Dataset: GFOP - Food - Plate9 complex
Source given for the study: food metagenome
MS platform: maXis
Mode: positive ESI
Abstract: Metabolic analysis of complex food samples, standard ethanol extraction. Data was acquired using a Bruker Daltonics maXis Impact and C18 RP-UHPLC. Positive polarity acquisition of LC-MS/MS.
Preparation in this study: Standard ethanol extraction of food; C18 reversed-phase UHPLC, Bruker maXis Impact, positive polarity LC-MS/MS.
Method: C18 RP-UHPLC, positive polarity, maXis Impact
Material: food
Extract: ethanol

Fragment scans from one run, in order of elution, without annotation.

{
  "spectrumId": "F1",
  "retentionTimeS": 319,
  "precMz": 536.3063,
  "peak_list": [[233.1534, 16], [174.1367, 21], [173.1337, 100], [145.1023, 15], [135.0820, 7], [133.1020, 8], [131.0868, 20], [117.0721, 7], [111.0812, 9], [105.0697, 5]]
}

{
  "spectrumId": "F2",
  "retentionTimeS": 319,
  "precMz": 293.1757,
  "peak_list": [[158.0543, 7], [157.0497, 100], [139.0029, 23], [133.0500, 39], [131.0860, 9], [129.0171, 14], [120.0822, 6], [117.0714, 7], [115.0403, 16], [111.0077, 7]]
}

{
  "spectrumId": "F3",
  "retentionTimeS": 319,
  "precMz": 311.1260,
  "peak_list": [[209.0341, 35], [191.0231, 28], [167.0233, 37], [149.0125, 100], [134.9972, 42], [131.0863, 40], [131.0023, 71], [116.9856, 42], [105.0696, 33], [98.9760, 56]]
}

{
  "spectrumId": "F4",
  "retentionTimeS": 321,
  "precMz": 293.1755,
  "peak_list": [[158.0536, 7], [157.0503, 100], [145.1006, 9], [139.0034, 19], [133.0502, 30], [131.0832, 8], [129.0190, 15], [120.0822, 12], [115.0397, 23], [111.0086, 11]]
}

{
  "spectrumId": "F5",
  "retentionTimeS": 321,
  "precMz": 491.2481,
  "peak_list": [[233.1539, 7], [191.1438, 5], [174.1361, 16], [173.1337, 100], [145.1019, 19], [133.1019, 5], [132.0899, 6], [131.0858, 40], [117.0708, 14], [105.0704, 6]]
}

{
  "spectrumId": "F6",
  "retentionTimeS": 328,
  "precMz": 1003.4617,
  "peak_list": [[515.2317, 6], [514.2291, 26], [513.2262, 100], [454.2087, 2], [453.2064, 11]]
}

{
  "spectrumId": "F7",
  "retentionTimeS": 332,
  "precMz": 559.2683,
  "peak_list": [[259.1670, 22], [200.1507, 18], [199.1469, 100], [171.1155, 6], [157.1003, 19], [145.1001, 9], [143.0845, 22], [131.0849, 10], [129.0688, 8], [105.0693, 5]]
}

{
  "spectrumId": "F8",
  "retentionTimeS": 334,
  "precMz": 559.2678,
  "peak_list": [[259.1668, 22], [200.1502, 18], [199.1467, 100], [171.1158, 8], [157.1002, 21], [145.1002, 10], [143.0844, 24], [131.0848, 11], [129.0687, 10], [105.0695, 6]]
}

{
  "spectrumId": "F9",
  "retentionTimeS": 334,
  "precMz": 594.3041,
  "peak_list": [[539.2399, 18], [260.1703, 9], [259.1669, 47], [200.1500, 17], [199.1467, 100], [159.1157, 13], [157.1002, 14], [143.0844, 16], [131.0849, 11], [111.0800, 9]]
}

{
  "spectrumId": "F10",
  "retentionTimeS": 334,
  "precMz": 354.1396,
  "peak_list": [[195.0152, 54], [177.0047, 30], [159.1169, 70], [143.0843, 48], [134.9960, 53], [131.0845, 57], [117.0691, 62], [116.9853, 87], [105.0684, 31], [98.9746, 100]]
}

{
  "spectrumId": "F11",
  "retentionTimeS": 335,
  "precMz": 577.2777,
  "peak_list": [[260.1701, 7], [259.1669, 30], [200.1499, 18], [199.1467, 100], [171.1150, 7], [157.1004, 16], [145.1004, 9], [143.0846, 19], [131.0845, 9], [129.0689, 7]]
}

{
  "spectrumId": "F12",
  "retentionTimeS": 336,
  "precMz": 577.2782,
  "peak_list": [[260.1705, 6], [259.1666, 31], [200.1496, 17], [199.1464, 100], [171.1155, 8], [157.1001, 16], [145.1001, 8], [143.0845, 19], [131.0849, 9], [129.0688, 7]]
}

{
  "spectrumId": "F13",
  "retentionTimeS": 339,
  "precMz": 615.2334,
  "peak_list": [[615.2324, 100], [613.3398, 8], [555.2159, 11], [406.2557, 7], [341.1555, 6], [300.1131, 8], [299.1068, 21], [295.1225, 6], [235.1053, 5], [180.0981, 7]]
}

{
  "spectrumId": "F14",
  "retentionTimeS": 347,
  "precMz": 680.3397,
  "peak_list": [[625.2750, 51], [565.2557, 22], [345.2026, 39], [286.1859, 22], [285.1825, 100], [226.1655, 18], [225.1621, 98], [185.1314, 21], [169.0999, 15], [143.0846, 16]]
}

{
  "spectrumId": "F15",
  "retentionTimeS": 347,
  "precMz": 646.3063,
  "peak_list": [[345.2027, 10], [286.1862, 14], [285.1826, 67], [226.1657, 19], [225.1622, 100], [183.1157, 17], [169.1001, 20], [157.1003, 12], [145.1003, 13], [143.0845, 14]]
}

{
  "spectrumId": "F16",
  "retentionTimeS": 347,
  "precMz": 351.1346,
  "peak_list": [[195.0165, 26], [185.1303, 25], [169.0985, 23], [143.0853, 58], [134.9947, 56], [131.0850, 46], [117.0692, 36], [116.9852, 76], [105.0692, 25], [98.9753, 100]]
}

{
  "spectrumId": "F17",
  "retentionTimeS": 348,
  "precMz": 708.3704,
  "peak_list": [[708.3696, 66], [405.2230, 23], [345.2018, 53], [286.1838, 19], [285.1820, 100], [226.1653, 15], [225.1619, 76], [185.1311, 15], [169.0992, 17], [143.0858, 19]]
}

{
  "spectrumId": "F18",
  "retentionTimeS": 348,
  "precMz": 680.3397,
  "peak_list": [[625.2746, 40], [565.2542, 17], [345.2028, 36], [286.1858, 22], [285.1823, 100], [226.1653, 18], [225.1621, 93], [185.1311, 19], [169.0999, 14], [143.0845, 16]]
}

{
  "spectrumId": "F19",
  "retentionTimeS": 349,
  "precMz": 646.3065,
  "peak_list": [[286.1861, 13], [285.1821, 65], [226.1653, 18], [225.1621, 100], [183.1154, 18], [169.1001, 19], [157.1004, 11], [145.1003, 13], [143.0845, 14], [131.0847, 10]]
}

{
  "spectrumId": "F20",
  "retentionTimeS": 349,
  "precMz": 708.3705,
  "peak_list": [[708.3685, 55], [405.2227, 22], [346.2039, 15], [345.2025, 55], [286.1836, 24], [285.1826, 100], [226.1659, 14], [225.1622, 84], [185.1305, 14], [143.0843, 18]]
}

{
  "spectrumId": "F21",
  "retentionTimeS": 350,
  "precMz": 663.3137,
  "peak_list": [[345.2033, 19], [286.1859, 16], [285.1826, 75], [226.1655, 18], [225.1622, 100], [183.1156, 17], [169.0998, 16], [145.1004, 11], [143.0847, 14], [131.0849, 11]]
}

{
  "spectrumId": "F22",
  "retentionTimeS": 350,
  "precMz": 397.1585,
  "peak_list": [[195.0156, 66], [185.1316, 37], [177.0045, 45], [169.1008, 35], [143.0846, 54], [134.9953, 50], [131.0855, 33], [117.0696, 35], [116.9851, 75], [98.9754, 100]]
}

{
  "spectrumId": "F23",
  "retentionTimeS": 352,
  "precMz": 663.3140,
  "peak_list": [[345.2025, 25], [286.1857, 18], [285.1823, 90], [226.1661, 20], [225.1623, 100], [183.1156, 17], [171.1155, 12], [169.1006, 21], [145.1010, 13], [143.0848, 16]]
}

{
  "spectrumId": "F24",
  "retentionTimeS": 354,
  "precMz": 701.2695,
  "peak_list": [[701.2682, 100], [699.3060, 3], [699.2551, 3], [642.2597, 3], [641.2465, 10], [109.0628, 3]]
}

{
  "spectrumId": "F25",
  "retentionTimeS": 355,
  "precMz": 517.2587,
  "peak_list": [[259.1708, 16], [217.1581, 17], [200.1491, 22], [199.1471, 100], [157.1030, 25], [143.0823, 18], [135.0788, 29], [117.0689, 19], [111.0799, 34], [109.0651, 20]]
}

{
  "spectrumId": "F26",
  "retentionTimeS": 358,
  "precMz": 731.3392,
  "peak_list": [[371.2182, 48], [312.2007, 26], [311.1976, 100], [252.1803, 19], [251.1772, 86], [209.1311, 16], [195.1154, 17], [183.1160, 16], [171.1160, 14], [145.1005, 14]]
}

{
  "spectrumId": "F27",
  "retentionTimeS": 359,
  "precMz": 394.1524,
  "peak_list": [[211.1467, 34], [195.0164, 45], [169.0996, 38], [143.0847, 36], [134.9961, 45], [131.0854, 48], [126.0913, 35], [117.0689, 39], [116.9860, 68], [98.9755, 100]]
}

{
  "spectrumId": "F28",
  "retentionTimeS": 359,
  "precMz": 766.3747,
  "peak_list": [[711.3099, 75], [651.2898, 27], [431.2379, 34], [372.2213, 19], [371.2182, 71], [312.2012, 24], [311.1978, 100], [251.1772, 71], [211.1466, 19], [111.0801, 16]]
}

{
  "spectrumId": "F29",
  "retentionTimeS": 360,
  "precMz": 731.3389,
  "peak_list": [[371.2177, 45], [312.2013, 24], [311.1977, 100], [252.1809, 18], [251.1774, 90], [209.1311, 15], [195.1156, 18], [183.1158, 16], [169.1001, 13], [145.1004, 13]]
}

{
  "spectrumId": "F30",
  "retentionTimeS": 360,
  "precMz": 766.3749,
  "peak_list": [[711.3100, 63], [651.2900, 24], [431.2380, 36], [372.2219, 19], [371.2180, 70], [312.2012, 23], [311.1980, 100], [251.1775, 72], [211.1467, 17], [111.0801, 15]]
}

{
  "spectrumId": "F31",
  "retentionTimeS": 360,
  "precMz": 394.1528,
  "peak_list": [[195.0160, 40], [177.0053, 38], [169.1005, 43], [153.0081, 31], [143.0837, 32], [134.9956, 41], [129.0696, 39], [116.9849, 79], [105.0691, 32], [98.9754, 100]]
}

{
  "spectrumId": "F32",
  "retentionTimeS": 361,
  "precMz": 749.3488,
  "peak_list": [[431.2380, 17], [372.2213, 15], [371.2182, 52], [312.2011, 24], [311.1978, 100], [252.1806, 16], [251.1774, 79], [195.1156, 15], [171.1155, 12], [169.1002, 12]]
}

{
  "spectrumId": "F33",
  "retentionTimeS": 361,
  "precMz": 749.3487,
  "peak_list": [[431.2385, 18], [372.2218, 14], [371.2183, 54], [312.2012, 25], [311.1981, 100], [252.1812, 17], [251.1775, 83], [195.1157, 15], [171.1157, 12], [169.1003, 12]]
}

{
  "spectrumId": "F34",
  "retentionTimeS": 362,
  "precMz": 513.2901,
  "peak_list": [[295.1254, 14], [260.0910, 5], [235.1064, 17], [220.1758, 18], [219.1727, 100], [203.1421, 4], [200.0702, 4], [180.1008, 25], [175.0855, 4], [120.0804, 10]]
}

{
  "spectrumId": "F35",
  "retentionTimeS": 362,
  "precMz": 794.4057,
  "peak_list": [[794.4072, 100], [432.2409, 14], [431.2378, 39], [372.2206, 14], [371.2184, 71], [329.2094, 22], [312.1997, 20], [311.1979, 85], [251.1765, 57], [211.1467, 14]]
}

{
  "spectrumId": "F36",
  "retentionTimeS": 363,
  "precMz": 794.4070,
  "peak_list": [[794.4063, 100], [491.2588, 17], [432.2418, 19], [431.2372, 52], [372.2213, 30], [371.2193, 82], [312.2001, 19], [311.1989, 85], [251.1778, 70], [211.1463, 16]]
}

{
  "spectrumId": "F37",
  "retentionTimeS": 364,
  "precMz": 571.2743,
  "peak_list": [[299.1079, 6], [287.1446, 27], [286.1426, 100], [286.0733, 4], [211.1434, 5], [202.0606, 6], [201.0533, 28], [131.0823, 3]]
}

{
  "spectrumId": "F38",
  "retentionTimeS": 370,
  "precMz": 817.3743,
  "peak_list": [[457.2541, 39], [398.2367, 21], [397.2335, 76], [338.2166, 25], [337.2135, 100], [278.1965, 18], [277.1931, 72], [197.1312, 16], [171.1162, 15], [145.1006, 20]]
}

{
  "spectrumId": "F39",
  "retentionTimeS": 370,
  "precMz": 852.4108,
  "peak_list": [[797.3452, 93], [737.3266, 28], [517.2736, 46], [457.2537, 78], [398.2371, 29], [397.2335, 100], [355.2239, 25], [338.2163, 26], [337.2131, 99], [277.1926, 70]]
}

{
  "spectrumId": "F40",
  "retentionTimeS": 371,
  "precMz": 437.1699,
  "peak_list": [[195.0154, 57], [177.0058, 45], [143.0846, 48], [139.0994, 41], [134.9966, 40], [131.0851, 31], [129.0691, 38], [117.0689, 39], [116.9856, 68], [98.9755, 100]]
}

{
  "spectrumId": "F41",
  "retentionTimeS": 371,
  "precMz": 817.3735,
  "peak_list": [[457.2532, 39], [398.2361, 22], [397.2334, 72], [338.2166, 27], [337.2129, 100], [278.1959, 17], [277.1924, 71], [221.1304, 14], [197.1304, 14], [145.1003, 20]]
}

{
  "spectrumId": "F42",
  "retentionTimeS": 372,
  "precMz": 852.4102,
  "peak_list": [[797.3456, 86], [737.3256, 26], [517.2728, 44], [458.2573, 25], [457.2536, 80], [398.2368, 28], [397.2338, 99], [338.2166, 27], [337.2132, 100], [277.1928, 73]]
}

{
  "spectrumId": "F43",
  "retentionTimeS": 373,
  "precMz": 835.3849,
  "peak_list": [[517.2731, 18], [458.2567, 16], [457.2534, 49], [398.2367, 21], [397.2336, 74], [338.2167, 27], [337.2131, 100], [278.1959, 16], [277.1926, 69], [145.1002, 18]]
}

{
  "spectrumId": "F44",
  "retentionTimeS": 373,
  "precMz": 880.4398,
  "peak_list": [[880.4413, 100], [517.2745, 22], [458.2585, 11], [457.2531, 33], [398.2373, 11], [397.2321, 36], [355.2224, 10], [338.2167, 10], [337.2129, 33], [277.1925, 24]]
}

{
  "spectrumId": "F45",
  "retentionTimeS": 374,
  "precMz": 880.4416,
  "peak_list": [[880.4431, 100], [577.2918, 10], [517.2719, 24], [458.2576, 10], [457.2532, 36], [398.2357, 12], [397.2333, 36], [355.2207, 11], [337.2130, 39], [277.1925, 29]]
}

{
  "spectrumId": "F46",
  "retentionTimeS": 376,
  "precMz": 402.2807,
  "peak_list": [[402.2820, 8], [287.2018, 17], [286.1989, 100], [230.1364, 19], [200.0698, 6], [198.1474, 8], [174.0744, 4], [172.1331, 10], [158.1170, 4], [120.0808, 6]]
}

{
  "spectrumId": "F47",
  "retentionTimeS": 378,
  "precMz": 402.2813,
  "peak_list": [[402.2846, 8], [287.2021, 25], [286.1997, 100], [230.1354, 23], [187.1090, 6], [174.0748, 8], [172.1321, 13], [147.1170, 7], [119.0821, 5], [116.0748, 5]]
}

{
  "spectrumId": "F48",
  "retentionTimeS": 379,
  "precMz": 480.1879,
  "peak_list": [[270.1168, 55], [195.0168, 74], [153.0076, 50], [152.1087, 79], [143.0845, 51], [134.9961, 64], [131.0848, 55], [119.0850, 50], [116.9854, 85], [98.9758, 100]]
}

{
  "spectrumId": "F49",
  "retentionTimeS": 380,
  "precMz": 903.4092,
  "peak_list": [[543.2884, 40], [484.2719, 23], [483.2685, 71], [424.2520, 26], [423.2482, 90], [364.2321, 29], [363.2279, 100], [304.2117, 19], [303.2082, 71], [171.1157, 20]]
}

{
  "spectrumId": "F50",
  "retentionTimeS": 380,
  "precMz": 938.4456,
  "peak_list": [[883.3807, 86], [603.3088, 54], [544.2922, 28], [543.2886, 83], [484.2724, 33], [483.2687, 100], [424.2520, 32], [423.2487, 100], [363.2286, 99], [303.2082, 71]]
}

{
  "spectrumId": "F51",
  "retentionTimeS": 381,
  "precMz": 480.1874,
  "peak_list": [[221.0828, 55], [195.0166, 80], [177.0063, 55], [152.1089, 100], [143.0844, 54], [134.9955, 44], [131.0850, 52], [117.0695, 48], [116.9853, 58], [98.9751, 100]]
}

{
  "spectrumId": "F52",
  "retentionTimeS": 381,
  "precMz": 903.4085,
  "peak_list": [[543.2880, 40], [484.2722, 24], [483.2689, 72], [424.2520, 28], [423.2486, 90], [364.2322, 30], [363.2284, 100], [304.2118, 20], [303.2080, 72], [171.1154, 19]]
}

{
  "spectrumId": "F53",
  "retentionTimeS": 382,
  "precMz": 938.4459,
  "peak_list": [[883.3812, 81], [603.3090, 50], [543.2889, 79], [484.2724, 33], [483.2688, 100], [441.2591, 27], [424.2524, 30], [423.2489, 98], [363.2284, 93], [303.2079, 70]]
}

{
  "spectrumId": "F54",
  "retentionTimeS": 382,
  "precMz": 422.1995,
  "peak_list": [[160.1214, 15], [152.1084, 100], [146.1089, 18], [145.0986, 30], [144.0918, 27], [143.0829, 15], [131.0844, 27], [129.0683, 24], [118.0775, 14], [117.0692, 26]]
}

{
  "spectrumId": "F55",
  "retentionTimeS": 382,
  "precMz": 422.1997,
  "peak_list": [[152.1082, 100], [146.1071, 22], [145.1004, 41], [144.0926, 31], [143.0862, 21], [135.1156, 19], [131.0850, 49], [129.0688, 23], [118.0770, 24], [117.0692, 22]]
}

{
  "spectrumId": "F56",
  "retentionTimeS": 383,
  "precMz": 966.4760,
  "peak_list": [[966.4756, 100], [663.3300, 8], [603.3079, 15], [544.2931, 8], [543.2878, 21], [483.2700, 30], [441.2598, 9], [423.2498, 25], [363.2289, 24], [303.2073, 16]]
}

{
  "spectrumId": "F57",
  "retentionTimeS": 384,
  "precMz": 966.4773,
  "peak_list": [[966.4767, 100], [663.3270, 8], [603.3091, 14], [544.2928, 8], [543.2896, 24], [501.2794, 8], [483.2679, 26], [423.2486, 21], [363.2260, 19], [303.2083, 18]]
}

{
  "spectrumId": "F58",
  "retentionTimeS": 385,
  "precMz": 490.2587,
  "peak_list": [[435.1965, 24], [415.1620, 43], [397.1529, 32], [246.9774, 81], [228.9670, 22], [173.1319, 100], [149.0111, 21], [145.1006, 38], [131.0851, 83], [105.0701, 24]]
}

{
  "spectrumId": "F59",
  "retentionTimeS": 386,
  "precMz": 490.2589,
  "peak_list": [[435.1920, 21], [415.1621, 66], [397.1545, 49], [246.9771, 100], [228.9680, 26], [173.1314, 57], [167.0206, 20], [149.0111, 29], [145.1005, 25], [131.0847, 51]]
}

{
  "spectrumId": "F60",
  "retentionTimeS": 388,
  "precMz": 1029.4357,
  "peak_list": [[1029.4363, 100], [971.4244, 2], [970.4194, 5], [969.4157, 10], [910.3994, 1], [909.3972, 2], [570.3081, 1], [523.2057, 1], [510.2874, 1], [390.2476, 1]]
}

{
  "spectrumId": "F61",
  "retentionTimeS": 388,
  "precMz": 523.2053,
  "peak_list": [[343.1472, 41], [313.1357, 50], [234.0868, 46], [195.0148, 46], [177.0054, 41], [165.1160, 100], [145.1005, 44], [117.0692, 39], [116.9860, 44], [98.9748, 53]]
}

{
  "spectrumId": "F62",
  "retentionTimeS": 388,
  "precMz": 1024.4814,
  "peak_list": [[969.4160, 71], [689.3434, 47], [629.3237, 73], [570.3075, 34], [569.3037, 99], [510.2873, 35], [509.2842, 100], [449.2642, 93], [389.2430, 83], [329.2232, 60]]
}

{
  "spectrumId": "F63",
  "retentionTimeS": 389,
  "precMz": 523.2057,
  "peak_list": [[313.1344, 52], [283.1252, 53], [234.0887, 41], [195.0161, 50], [177.0059, 42], [165.1161, 100], [145.1008, 55], [131.0852, 40], [129.0692, 44], [98.9754, 52]]
}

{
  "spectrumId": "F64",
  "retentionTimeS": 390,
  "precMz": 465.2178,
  "peak_list": [[195.1240, 13], [165.1164, 100], [146.1083, 19], [145.0995, 24], [144.0917, 32], [143.0844, 22], [131.0841, 29], [129.0689, 35], [119.0850, 14], [117.0687, 16]]
}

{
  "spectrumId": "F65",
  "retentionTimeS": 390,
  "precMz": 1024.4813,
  "peak_list": [[969.4166, 64], [689.3439, 50], [629.3232, 76], [570.3069, 36], [569.3033, 97], [510.2871, 35], [509.2835, 100], [449.2631, 93], [389.2435, 90], [329.2231, 63]]
}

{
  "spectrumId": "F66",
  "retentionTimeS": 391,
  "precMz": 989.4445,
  "peak_list": [[629.3233, 40], [570.3074, 25], [569.3043, 66], [510.2872, 30], [509.2842, 89], [450.2674, 32], [449.2638, 100], [390.2471, 30], [389.2439, 100], [329.2232, 75]]
}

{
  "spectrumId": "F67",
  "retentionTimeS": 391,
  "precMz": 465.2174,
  "peak_list": [[195.1270, 21], [165.1161, 100], [146.1074, 21], [145.0992, 20], [144.0922, 29], [143.0853, 22], [131.0849, 30], [129.0682, 19], [119.0857, 16], [117.0692, 19]]
}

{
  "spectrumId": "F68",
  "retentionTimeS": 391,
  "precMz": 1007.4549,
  "peak_list": [[689.3447, 30], [629.3239, 54], [570.3081, 30], [569.3040, 87], [510.2874, 35], [509.2840, 98], [450.2669, 33], [449.2643, 100], [389.2437, 97], [329.2236, 71]]
}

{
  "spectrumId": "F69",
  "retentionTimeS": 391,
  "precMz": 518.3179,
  "peak_list": [[518.3170, 18], [500.3055, 5], [335.2554, 4], [185.0752, 6], [184.0720, 100], [165.1161, 3], [145.1010, 3], [124.9992, 9], [104.1064, 19], [86.0970, 4]]
}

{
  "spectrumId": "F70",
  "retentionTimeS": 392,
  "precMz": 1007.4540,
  "peak_list": [[689.3435, 29], [629.3239, 57], [570.3079, 30], [569.3046, 82], [510.2870, 31], [509.2844, 100], [450.2678, 30], [449.2641, 94], [389.2438, 91], [329.2234, 68]]
}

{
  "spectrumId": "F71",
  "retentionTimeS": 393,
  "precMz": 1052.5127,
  "peak_list": [[1052.5123, 100], [689.3427, 11], [629.3244, 15], [570.3047, 7], [569.3053, 21], [509.2848, 18], [450.2677, 8], [449.2646, 18], [389.2444, 18], [329.2219, 15]]
}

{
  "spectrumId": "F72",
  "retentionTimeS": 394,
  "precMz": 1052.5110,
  "peak_list": [[1052.5103, 100], [689.3434, 11], [629.3226, 15], [570.3069, 7], [569.3038, 19], [510.2880, 7], [509.2823, 17], [449.2640, 18], [389.2438, 14], [329.2217, 13]]
}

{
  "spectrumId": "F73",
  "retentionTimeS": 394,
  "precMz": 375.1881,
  "peak_list": [[255.2059, 7], [171.1165, 6], [150.0609, 14], [149.0585, 100], [145.1005, 7], [143.0861, 8], [131.0861, 8], [117.0694, 6], [106.0367, 7], [105.0324, 31]]
}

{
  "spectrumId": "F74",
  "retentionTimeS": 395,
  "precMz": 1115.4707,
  "peak_list": [[1115.4717, 100], [1057.4535, 1], [1056.4518, 4], [1055.4520, 9], [995.4319, 2], [656.3413, 1], [596.3230, 1], [536.3016, 1], [416.2607, 1], [415.2578, 1]]
}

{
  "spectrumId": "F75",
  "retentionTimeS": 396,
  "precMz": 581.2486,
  "peak_list": [[581.2503, 100], [522.2340, 19], [521.2293, 80], [462.2135, 13], [461.2085, 37], [401.1906, 20], [341.1701, 10], [199.1467, 35], [157.1003, 12], [143.0843, 12]]
}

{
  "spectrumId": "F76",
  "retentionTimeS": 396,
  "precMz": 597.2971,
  "peak_list": [[339.2802, 3], [338.2727, 23], [337.2701, 100], [337.2085, 3], [335.0692, 3], [263.2356, 4], [261.0360, 5], [245.2286, 3], [155.0090, 12], [98.9846, 4]]
}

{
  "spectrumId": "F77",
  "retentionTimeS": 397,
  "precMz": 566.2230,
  "peak_list": [[386.1624, 45], [356.1528, 50], [326.1429, 58], [296.1327, 47], [195.0165, 51], [178.1242, 100], [177.0056, 39], [131.0858, 38], [129.0690, 44], [98.9744, 43]]
}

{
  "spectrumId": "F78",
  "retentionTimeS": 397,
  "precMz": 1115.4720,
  "peak_list": [[1115.4724, 100], [1056.4565, 4], [1055.4517, 8], [995.4324, 2], [656.3428, 1], [596.3218, 2], [566.7247, 2], [566.2226, 4], [536.3031, 2], [476.2825, 1]]
}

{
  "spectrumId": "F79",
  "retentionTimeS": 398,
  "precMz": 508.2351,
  "peak_list": [[208.1345, 37], [178.1235, 100], [169.1004, 13], [157.1009, 27], [145.1008, 23], [144.0910, 13], [143.0849, 21], [131.0846, 20], [129.0683, 15], [117.0689, 24]]
}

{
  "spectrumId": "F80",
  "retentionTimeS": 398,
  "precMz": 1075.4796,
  "peak_list": [[715.3593, 41], [655.3391, 67], [596.3229, 33], [595.3189, 90], [536.3035, 38], [535.2996, 100], [476.2825, 34], [475.2794, 100], [415.2590, 98], [355.2389, 72]]
}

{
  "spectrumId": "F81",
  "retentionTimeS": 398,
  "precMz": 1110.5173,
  "peak_list": [[1055.4526, 59], [775.3796, 46], [715.3591, 67], [655.3392, 89], [595.3196, 100], [566.2236, 45], [535.2992, 98], [475.2792, 85], [415.2591, 85], [355.2388, 56]]
}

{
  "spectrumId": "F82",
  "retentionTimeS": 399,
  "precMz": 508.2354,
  "peak_list": [[208.1345, 27], [178.1239, 100], [157.1006, 21], [145.1008, 26], [144.0926, 16], [143.0836, 25], [131.0842, 17], [130.0761, 17], [129.0689, 17], [117.0694, 22]]
}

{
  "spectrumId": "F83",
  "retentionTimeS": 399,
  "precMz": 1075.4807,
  "peak_list": [[715.3588, 42], [655.3395, 65], [596.3229, 36], [595.3199, 89], [536.3018, 34], [535.2991, 100], [476.2829, 31], [475.2793, 92], [415.2592, 94], [355.2389, 65]]
}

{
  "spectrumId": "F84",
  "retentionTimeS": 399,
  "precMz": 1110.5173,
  "peak_list": [[1055.4525, 64], [775.3792, 45], [715.3599, 65], [655.3395, 84], [595.3201, 100], [566.2236, 40], [535.2996, 95], [475.2801, 82], [415.2594, 82], [355.2392, 56]]
}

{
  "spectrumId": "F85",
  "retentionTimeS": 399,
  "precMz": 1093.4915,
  "peak_list": [[715.3597, 48], [656.3428, 32], [655.3394, 76], [596.3230, 37], [595.3194, 95], [536.3039, 36], [535.2999, 100], [475.2793, 88], [415.2591, 91], [355.2388, 69]]
}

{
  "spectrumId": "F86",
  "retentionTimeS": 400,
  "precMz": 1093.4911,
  "peak_list": [[715.3594, 52], [655.3394, 76], [596.3229, 39], [595.3198, 98], [536.3021, 35], [535.2997, 100], [476.2823, 34], [475.2798, 95], [415.2596, 93], [355.2389, 70]]
}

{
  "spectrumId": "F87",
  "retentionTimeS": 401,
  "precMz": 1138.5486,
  "peak_list": [[1138.5479, 100], [715.3611, 13], [656.3437, 10], [655.3394, 18], [595.3182, 18], [553.3094, 10], [535.2989, 19], [475.2806, 14], [415.2592, 14], [355.2398, 11]]
}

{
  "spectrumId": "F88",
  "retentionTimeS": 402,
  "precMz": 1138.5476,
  "peak_list": [[1138.5469, 100], [775.3830, 8], [715.3582, 12], [655.3389, 16], [613.3314, 9], [595.3221, 19], [535.3004, 21], [475.2811, 14], [415.2584, 11], [355.2381, 11]]
}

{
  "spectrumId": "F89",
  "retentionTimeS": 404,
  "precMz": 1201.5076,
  "peak_list": [[1201.5079, 100], [1142.4912, 3], [1141.4885, 7], [742.3777, 2], [682.3578, 2], [622.3379, 2], [609.7411, 3], [609.2415, 4], [562.3177, 2], [502.2968, 2]]
}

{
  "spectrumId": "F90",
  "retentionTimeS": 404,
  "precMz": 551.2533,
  "peak_list": [[251.1508, 20], [221.1425, 66], [191.1317, 100], [171.1152, 16], [170.1080, 16], [145.1003, 26], [143.0848, 22], [139.1010, 13], [131.0849, 18], [105.0704, 12]]
}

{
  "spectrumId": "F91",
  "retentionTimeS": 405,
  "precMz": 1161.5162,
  "peak_list": [[801.3948, 38], [741.3737, 65], [682.3583, 39], [681.3546, 88], [622.3375, 42], [621.3345, 96], [561.3147, 100], [501.2943, 91], [441.2738, 95], [381.2544, 68]]
}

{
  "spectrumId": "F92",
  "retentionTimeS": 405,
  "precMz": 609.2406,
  "peak_list": [[429.1796, 70], [399.1705, 85], [369.1613, 80], [339.1497, 54], [311.1198, 53], [279.1301, 44], [221.1399, 63], [191.1319, 100], [171.1160, 50], [131.0847, 47]]
}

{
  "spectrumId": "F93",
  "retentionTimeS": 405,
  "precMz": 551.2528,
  "peak_list": [[221.1407, 45], [191.1316, 100], [171.1139, 13], [170.1083, 13], [157.0994, 17], [155.0835, 14], [145.1001, 26], [143.0838, 18], [131.0851, 16], [117.0702, 21]]
}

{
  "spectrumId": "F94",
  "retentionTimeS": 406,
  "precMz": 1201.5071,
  "peak_list": [[1201.5073, 100], [1142.4893, 3], [1141.4891, 7], [742.3769, 2], [682.3574, 2], [622.3365, 2], [609.7423, 3], [609.2397, 4], [562.3187, 2], [429.1808, 2]]
}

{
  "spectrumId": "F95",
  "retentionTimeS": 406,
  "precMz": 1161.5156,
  "peak_list": [[801.3946, 37], [741.3749, 59], [682.3591, 36], [681.3544, 81], [622.3380, 39], [621.3355, 100], [561.3151, 99], [501.2941, 89], [441.2748, 96], [381.2542, 65]]
}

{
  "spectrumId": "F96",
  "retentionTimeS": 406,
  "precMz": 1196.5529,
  "peak_list": [[1141.4872, 52], [801.3942, 60], [741.3748, 85], [681.3550, 100], [621.3344, 98], [609.2407, 49], [561.3143, 91], [501.2947, 75], [441.2744, 78], [381.2541, 53]]
}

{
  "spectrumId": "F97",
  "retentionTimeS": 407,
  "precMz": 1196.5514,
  "peak_list": [[1141.4869, 65], [801.3949, 63], [741.3746, 88], [681.3547, 100], [621.3340, 96], [609.2405, 45], [561.3145, 90], [501.2946, 81], [441.2744, 79], [381.2539, 52]]
}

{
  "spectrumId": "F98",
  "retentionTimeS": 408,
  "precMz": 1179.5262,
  "peak_list": [[801.3944, 48], [741.3749, 68], [682.3580, 39], [681.3550, 90], [622.3383, 42], [621.3352, 100], [561.3148, 98], [501.2946, 85], [441.2744, 85], [381.2545, 60]]
}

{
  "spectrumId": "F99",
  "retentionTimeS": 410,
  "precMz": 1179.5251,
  "peak_list": [[801.3938, 47], [741.3741, 71], [682.3583, 39], [681.3552, 93], [622.3381, 37], [621.3347, 100], [561.3154, 94], [501.2939, 83], [441.2747, 70], [381.2545, 67]]
}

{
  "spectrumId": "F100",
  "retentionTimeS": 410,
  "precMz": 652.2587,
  "peak_list": [[472.7012, 34], [472.1985, 65], [455.2113, 36], [442.6907, 47], [442.1878, 100], [412.1798, 53], [382.1687, 53], [352.1595, 40], [234.1502, 36], [204.1400, 55]]
}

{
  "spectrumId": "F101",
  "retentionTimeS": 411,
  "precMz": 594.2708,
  "peak_list": [[264.1589, 60], [234.1489, 71], [204.1395, 100], [183.1165, 26], [171.1173, 27], [169.1012, 26], [155.0847, 23], [145.1005, 28], [143.0845, 36], [131.0846, 26]]
}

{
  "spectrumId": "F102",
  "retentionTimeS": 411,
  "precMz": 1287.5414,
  "peak_list": [[1287.5435, 100], [1228.5273, 3], [1227.5240, 5], [828.4124, 2], [768.3935, 2], [708.3724, 2], [652.7623, 3], [652.2594, 5], [648.3530, 2], [588.3344, 2]]
}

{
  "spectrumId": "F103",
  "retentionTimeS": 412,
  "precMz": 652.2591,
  "peak_list": [[472.1982, 56], [442.6912, 54], [442.1877, 100], [412.1779, 80], [382.1684, 60], [354.1380, 42], [352.1584, 49], [264.1593, 52], [234.1497, 59], [204.1389, 78]]
}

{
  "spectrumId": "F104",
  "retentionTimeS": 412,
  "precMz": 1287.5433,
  "peak_list": [[1287.5437, 100], [1228.5275, 3], [1227.5240, 5], [828.4139, 2], [768.3948, 2], [708.3749, 3], [652.7602, 4], [652.2588, 6], [648.3526, 2], [588.3329, 2]]
}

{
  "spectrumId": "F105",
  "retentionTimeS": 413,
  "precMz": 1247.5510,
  "peak_list": [[827.4100, 60], [767.3901, 87], [708.3732, 42], [707.3690, 100], [648.3529, 40], [647.3499, 95], [587.3301, 95], [527.3100, 88], [467.2894, 95], [407.2705, 59]]
}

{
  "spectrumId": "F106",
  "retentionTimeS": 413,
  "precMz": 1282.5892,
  "peak_list": [[887.4299, 52], [827.4098, 76], [767.3893, 97], [707.3693, 100], [652.2590, 73], [647.3499, 94], [587.3295, 85], [527.3091, 72], [467.2902, 78], [407.2697, 49]]
}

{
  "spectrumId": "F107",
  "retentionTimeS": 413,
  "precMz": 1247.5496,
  "peak_list": [[827.4093, 59], [767.3900, 85], [708.3741, 41], [707.3692, 99], [648.3533, 40], [647.3500, 100], [587.3301, 99], [527.3102, 91], [467.2895, 94], [407.2693, 62]]
}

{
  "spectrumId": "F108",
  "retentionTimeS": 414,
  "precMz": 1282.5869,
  "peak_list": [[1227.5229, 50], [887.4305, 55], [827.4098, 81], [767.3893, 96], [707.3698, 100], [652.2588, 62], [647.3494, 91], [587.3305, 84], [527.3101, 76], [467.2900, 74]]
}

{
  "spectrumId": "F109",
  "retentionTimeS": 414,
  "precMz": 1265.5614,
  "peak_list": [[887.4299, 41], [827.4101, 68], [767.3900, 89], [708.3745, 45], [707.3699, 99], [647.3507, 100], [587.3295, 90], [527.3090, 80], [467.2893, 87], [407.2690, 59]]
}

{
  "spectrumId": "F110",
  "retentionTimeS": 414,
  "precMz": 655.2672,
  "peak_list": [[655.2665, 59], [472.1990, 47], [442.6909, 49], [442.1886, 100], [412.1780, 68], [382.1684, 59], [352.1585, 51], [324.1271, 48], [204.1396, 75], [143.0847, 50]]
}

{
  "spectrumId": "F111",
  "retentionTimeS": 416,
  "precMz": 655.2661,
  "peak_list": [[655.2673, 69], [472.1978, 60], [442.1888, 100], [412.1787, 71], [382.1671, 62], [354.1390, 61], [352.1590, 75], [322.1491, 53], [292.1366, 59], [204.1397, 60]]
}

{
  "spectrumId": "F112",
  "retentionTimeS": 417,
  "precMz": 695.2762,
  "peak_list": [[485.7074, 58], [485.2057, 100], [455.6956, 44], [455.1957, 60], [425.1861, 44], [395.1757, 39], [277.1685, 36], [247.1567, 58], [217.1468, 48], [143.0843, 37]]
}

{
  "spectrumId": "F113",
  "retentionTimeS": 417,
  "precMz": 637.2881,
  "peak_list": [[455.2100, 26], [425.1974, 27], [307.1769, 36], [277.1684, 67], [247.1582, 100], [217.1471, 72], [171.1154, 30], [145.1013, 36], [143.0845, 37], [117.0705, 28]]
}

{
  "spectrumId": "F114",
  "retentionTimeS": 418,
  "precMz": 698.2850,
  "peak_list": [[698.2857, 46], [485.7076, 55], [485.2069, 100], [455.6993, 37], [455.1969, 65], [425.1860, 52], [395.1762, 39], [367.1489, 32], [217.1470, 38], [197.1301, 30]]
}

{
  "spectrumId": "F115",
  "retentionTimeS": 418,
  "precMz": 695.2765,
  "peak_list": [[485.7077, 52], [485.2065, 100], [455.6980, 44], [455.1961, 62], [425.1860, 49], [367.1458, 40], [277.1677, 39], [247.1557, 56], [217.1477, 39], [197.1308, 41]]
}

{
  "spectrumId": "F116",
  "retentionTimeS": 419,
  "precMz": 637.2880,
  "peak_list": [[307.6795, 25], [307.1779, 60], [277.1674, 91], [247.1569, 100], [217.1466, 74], [171.1174, 32], [165.1150, 26], [152.1084, 21], [143.0844, 42], [131.0848, 27]]
}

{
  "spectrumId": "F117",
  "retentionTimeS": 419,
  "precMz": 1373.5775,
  "peak_list": [[1373.5793, 100], [1314.5656, 3], [1313.5598, 5], [854.4295, 3], [794.4072, 3], [734.3880, 2], [696.2784, 2], [695.7774, 5], [695.2762, 7], [485.2068, 3]]
}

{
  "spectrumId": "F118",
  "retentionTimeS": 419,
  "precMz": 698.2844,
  "peak_list": [[698.2845, 60], [485.7091, 58], [485.2070, 100], [455.6985, 43], [455.1976, 75], [425.1867, 59], [247.1549, 41], [217.1479, 41], [197.1307, 43], [111.0801, 43]]
}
